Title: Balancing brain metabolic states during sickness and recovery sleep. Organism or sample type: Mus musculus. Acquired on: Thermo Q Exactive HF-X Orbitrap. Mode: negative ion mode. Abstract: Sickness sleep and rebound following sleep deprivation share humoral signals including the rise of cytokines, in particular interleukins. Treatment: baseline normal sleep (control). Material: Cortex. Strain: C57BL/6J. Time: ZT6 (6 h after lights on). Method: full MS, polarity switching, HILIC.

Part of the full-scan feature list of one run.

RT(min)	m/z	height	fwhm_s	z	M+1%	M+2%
22.90	87.045	3.8e6	5	-	-	-
22.90	107.036	1.1e6	7	-	-	-
22.90	163.062	5.5e5	8	-	-	-
22.90	136.051	4.6e5	7	-	-	-
22.90	91.030	4.3e5	6	-	-	-
22.90	145.052	4.2e5	7	-	-	-
22.90	148.051	3.9e5	7	-	-	-
22.90	122.036	3.2e5	7	-	-	-
22.90	134.036	3.0e5	7	-	-	-
22.92	106.041	3.3e6	5	1	4	-
22.92	166.994	1.3e6	14	-	-	-
22.92	109.041	1.0e6	7	-	-	-
22.92	112.985	8.3e5	34	-	-	-
22.92	132.057	5.8e5	6	-	-	-
22.92	133.052	3.3e5	7	-	-	-
22.92	120.057	2.9e5	7	-	-	-
22.94	121.052	4.5e5	7	-	-	-
22.96	84.009	1.2e6	7	-	-	-
22.98	128.035	3.1e6	9	-	-	-
22.98	174.041	2.5e6	9	-	-	-
22.98	96.970	2.0e6	19	-	-	-
23.00	129.092	2.7e6	14	-	-	-
23.00	171.139	1.7e6	41	-	-	-
23.00	152.035	4.8e5	13	-	-	-
23.02	93.034	4.3e6	11	-	-	-
23.07	73.029	2.7e6	6	-	-	-
23.09	106.041	2.9e6	6	1	8	2
23.09	174.041	2.4e6	6	-	-	-
23.09	91.030	4.4e5	7	-	-	-
23.11	87.045	3.6e6	6	-	-	-
23.11	255.233	3.0e6	15	-	-	-
23.11	107.036	1.1e6	5	-	-	-
23.11	132.057	5.6e5	5	-	-	-
23.11	121.052	4.2e5	5	-	-	-
23.11	163.062	3.7e5	6	-	-	-
23.11	136.051	2.9e5	7	-	-	-
23.13	87.045	3.8e6	14	-	-	-
23.13	128.035	3.0e6	15	-	-	-
23.13	85.029	7.9e5	29	-	-	-
23.13	182.964	7.2e5	13	-	-	-
23.13	120.057	3.2e5	13	-	-	-
23.15	96.970	2.0e6	13	-	-	-
23.17	84.009	1.3e6	13	-	-	-
23.19	78.959	4.4e5	125	-	-	-
23.23	143.108	3.8e6	13	-	-	-
23.23	129.092	2.8e6	8	-	-	-
23.23	169.098	7.1e5	79	-	-	-
23.24	101.061	4.6e6	15	-	-	-
23.24	93.034	4.5e6	15	-	-	-
23.24	87.045	3.8e6	3	-	-	-
23.24	73.029	2.9e6	9	-	-	-
23.24	84.009	1.2e6	5	-	-	-
23.24	151.040	7.3e5	181	-	-	-
23.26	220.179	6.4e5	204	-	-	-
23.28	101.061	4.7e6	8	-	-	-
23.30	76.970	3.6e5	192	-	-	-
23.32	182.964	7.0e5	9	-	-	-
23.40	219.175	4.1e6	34	-	-	-
23.40	174.041	2.6e6	34	-	-	-
23.40	116.928	1.1e6	125	-	-	-
23.43	93.034	3.9e6	5	-	-	-
23.45	112.051	9.9e5	8	-	-	-
23.49	255.233	3.0e6	34	-	-	-
23.49	106.041	2.8e6	3	-	-	-
23.49	89.024	1.6e6	34	-	-	-
23.51	143.108	4.0e6	32	-	-	-
23.51	84.009	1.3e6	19	-	-	-
23.55	87.045	4.0e6	38	-	-	-
23.55	182.964	6.7e5	16	-	-	-
23.57	85.029	7.9e5	26	-	-	-
23.59	121.029	4.6e6	10	-	-	-
23.59	96.970	2.0e6	17	-	-	-
23.59	123.021	2.8e5	15	-	-	-
23.61	93.034	4.5e6	24	-	-	-
23.63	106.041	4.3e6	7	1	5	-
23.63	112.985	8.6e5	35	-	-	-
23.63	111.056	3.0e5	8	-	-	-
23.64	138.020	3.9e6	32	-	-	-
23.64	84.009	1.3e6	15	-	-	-
23.64	91.030	5.1e5	7	-	-	-
23.64	120.057	3.6e5	7	-	-	-
23.66	107.036	2.3e6	5	-	-	-
23.66	109.041	1.6e6	6	-	-	-
23.66	121.052	9.9e5	5	-	-	-
23.66	163.062	9.8e5	5	-	-	-
23.66	132.057	9.2e5	6	-	-	-
23.66	136.051	7.3e5	6	-	-	-
23.66	82.041	6.9e5	6	-	-	-
23.66	148.051	6.8e5	6	-	-	-
23.66	145.052	6.5e5	6	-	-	-
23.66	122.036	5.4e5	5	-	-	-
23.66	134.036	5.3e5	5	-	-	-
23.66	131.036	5.2e5	5	-	-	-
23.66	150.067	4.9e5	6	-	-	-
23.66	108.020	4.5e5	5	-	-	-
23.66	175.062	4.3e5	5	-	-	-
23.66	124.051	4.2e5	7	-	-	-
23.66	133.052	4.2e5	6	-	-	-
23.66	110.036	3.9e5	7	-	-	-
23.66	147.067	3.8e5	7	-	-	-
23.66	177.078	3.5e5	5	-	-	-
23.66	162.067	3.2e5	7	-	-	-
23.66	118.041	3.2e5	6	-	-	-
23.66	95.025	3.1e5	6	-	-	-
23.66	149.047	3.0e5	5	-	-	-
23.66	159.068	2.8e5	9	-	-	-
23.66	157.052	2.8e5	5	-	-	-
23.68	121.029	4.6e6	16	-	-	-
23.68	87.045	3.8e6	7	-	-	-
23.68	73.029	2.9e6	29	-	-	-
23.68	96.969	2.0e6	15	-	-	-
23.72	93.001	9.1e5	48	-	-	-
23.76	75.009	4.1e5	247	-	-	-
23.78	112.052	8.9e5	24	-	-	-
23.80	182.964	6.9e5	18	-	-	-
23.84	121.052	3.4e5	5	-	-	-
23.87	128.035	2.8e6	7	-	-	-
23.89	93.035	4.6e6	6	-	-	-
23.89	87.045	3.9e6	14	-	-	-
23.89	255.233	2.9e6	7	-	-	-
23.89	73.029	2.8e6	14	-	-	-
23.89	174.041	2.6e6	7	-	-	-
23.89	166.994	1.2e6	7	-	-	-
23.89	85.029	7.7e5	11	-	-	-
23.91	91.030	3.6e5	6	-	-	-
23.95	166.994	1.3e6	14	-	-	-
23.95	182.964	7.1e5	13	-	-	-
23.97	101.061	4.4e6	5	-	-	-
23.97	87.045	3.6e6	8	-	-	-
23.97	85.029	7.4e5	5	-	-	-
23.99	93.034	4.4e6	5	-	-	-
23.99	128.035	2.9e6	5	-	-	-
24.04	174.041	2.5e6	10	-	-	-
24.06	73.029	3.0e6	24	-	-	-
24.08	106.041	4.3e6	6	1	5	-
24.08	87.045	3.9e6	5	-	-	-
24.08	96.970	2.0e6	17	-	-	-
24.08	123.021	4.4e5	30	-	-	-
24.10	255.233	3.1e6	10	-	-	-
24.10	85.029	8.3e5	8	-	-	-
24.10	132.057	5.2e5	8	-	-	-
24.10	165.041	5.0e5	92	-	-	-
24.10	120.057	3.4e5	8	-	-	-
24.12	138.020	4.0e6	15	-	-	-
24.12	143.108	4.0e6	11	-	-	-
24.12	129.092	3.0e6	29	-	-	-
24.12	171.139	1.8e6	22	-	-	-
24.12	109.041	1.3e6	9	1	6	-
24.12	83.025	1.2e6	11	-	-	-
24.12	93.001	1.0e6	74	-	-	-
24.12	107.036	7.3e5	8	-	-	-
24.12	82.041	5.1e5	8	-	-	-
24.12	136.051	4.1e5	9	-	-	-
24.12	163.062	4.0e5	9	-	-	-
24.12	145.052	4.0e5	7	-	-	-
24.12	110.036	3.7e5	9	-	-	-
24.12	148.051	3.6e5	9	-	-	-
24.12	111.056	3.1e5	8	-	-	-
24.12	133.052	3.0e5	9	-	-	-
24.18	128.035	2.8e6	5	-	-	-
24.18	166.994	1.3e6	18	-	-	-
24.18	182.964	6.3e5	7	-	-	-
24.27	87.045	3.9e6	7	-	-	-
24.27	84.009	1.3e6	21	-	-	-
24.31	93.034	4.6e6	14	-	-	-
24.31	182.964	6.7e5	6	-	-	-
24.35	174.041	2.4e6	18	-	-	-
24.35	123.021	4.8e5	15	-	-	-
24.37	121.029	4.3e6	6	-	-	-
24.39	138.020	3.8e6	14	-	-	-
24.39	85.029	8.1e5	50	-	-	-
24.44	145.052	3.3e5	8	-	-	-
24.46	87.045	4.0e6	16	-	-	-
24.46	138.020	3.8e6	21	-	-	-
24.46	255.233	3.1e6	41	-	-	-
24.46	89.024	1.6e6	99	-	-	-
24.46	112.052	9.1e5	71	-	-	-
24.48	166.994	1.3e6	8	-	-	-
24.50	107.036	6.9e5	14	-	-	-
24.52	182.964	7.3e5	16	-	-	-
24.54	87.045	3.5e6	8	-	-	-
24.58	112.985	9.0e5	56	-	-	-
24.60	93.034	4.6e6	21	-	-	-
24.60	121.029	4.6e6	6	-	-	-
24.69	166.994	1.3e6	11	-	-	-
24.69	182.964	6.3e5	18	-	-	-
24.71	143.108	3.8e6	21	-	-	-
24.73	174.041	2.5e6	39	-	-	-
24.73	84.009	1.2e6	16	-	-	-
24.77	121.029	4.7e6	13	-	-	-
24.79	109.041	8.7e5	11	1	5	-
24.81	107.036	1.1e6	5	-	-	-
24.81	132.057	7.0e5	5	-	-	-
24.81	121.052	4.4e5	5	-	-	-
24.81	163.062	3.6e5	5	-	-	-
24.81	148.052	3.4e5	7	-	-	-
24.81	145.052	3.4e5	5	-	-	-
24.81	136.051	2.9e5	9	-	-	-
24.84	123.022	4.8e5	29	-	-	-
24.86	76.970	3.8e5	37	-	-	-
